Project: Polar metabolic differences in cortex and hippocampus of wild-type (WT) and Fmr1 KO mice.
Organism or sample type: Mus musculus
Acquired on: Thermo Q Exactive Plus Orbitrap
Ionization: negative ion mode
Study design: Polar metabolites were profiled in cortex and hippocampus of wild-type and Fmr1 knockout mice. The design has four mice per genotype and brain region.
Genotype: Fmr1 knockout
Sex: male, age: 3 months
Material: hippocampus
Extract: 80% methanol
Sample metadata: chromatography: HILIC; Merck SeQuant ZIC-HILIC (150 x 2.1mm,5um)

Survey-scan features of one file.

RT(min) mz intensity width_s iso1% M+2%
3.11 229.084 4.8e4 3 - -
3.11 176.082 4.8e4 10 - -
3.11 224.094 4.8e4 4 - -
3.11 200.057 4.7e4 13 - -
3.11 115.029 4.6e4 6 - -
3.11 140.045 4.6e4 4 - -
3.11 135.019 4.4e4 7 - -
3.11 255.100 4.3e4 6 - -
3.11 252.100 3.9e4 3 - -
3.11 174.022 3.8e4 33 - -
3.11 151.061 3.8e4 19 - -
3.11 215.093 3.5e4 17 - -
3.11 223.073 3.5e4 3 - -
3.11 122.024 3.3e4 27 - -
3.13 99.007 4.6e4 51 - -
3.13 177.041 4.0e4 32 - -
3.16 604.035 2.4e5 19 6 -
3.16 603.784 2.1e5 17 83 -
3.16 144.110 3.6e4 6 - -
3.18 117.054 2.1e5 22 - -
3.18 218.049 1.2e5 37 - -
3.18 603.531 5.3e4 3 - -
3.18 771.932 3.8e4 10 66 -
3.21 194.905 8.2e4 132 - -
3.21 805.382 6.8e4 19 121 -
3.21 189.131 5.0e4 238 - -
3.21 610.792 4.1e4 16 19 -
3.21 611.042 3.5e4 20 - -
3.23 123.044 1.5e5 30 - -
3.23 199.097 3.4e4 45 - -
3.23 604.537 7.5e4 23 - -
3.25 182.012 4.4e4 26 - -
3.25 928.471 4.0e4 26 97 -
3.25 122.966 4.0e4 48 - -
3.25 112.039 3.6e4 46 - -
3.28 172.957 9.9e4 55 - -
3.28 806.385 3.6e4 10 - -
3.28 206.046 3.4e4 52 - -
3.30 143.107 2.5e5 7 - -
3.30 88.039 2.4e5 177 - -
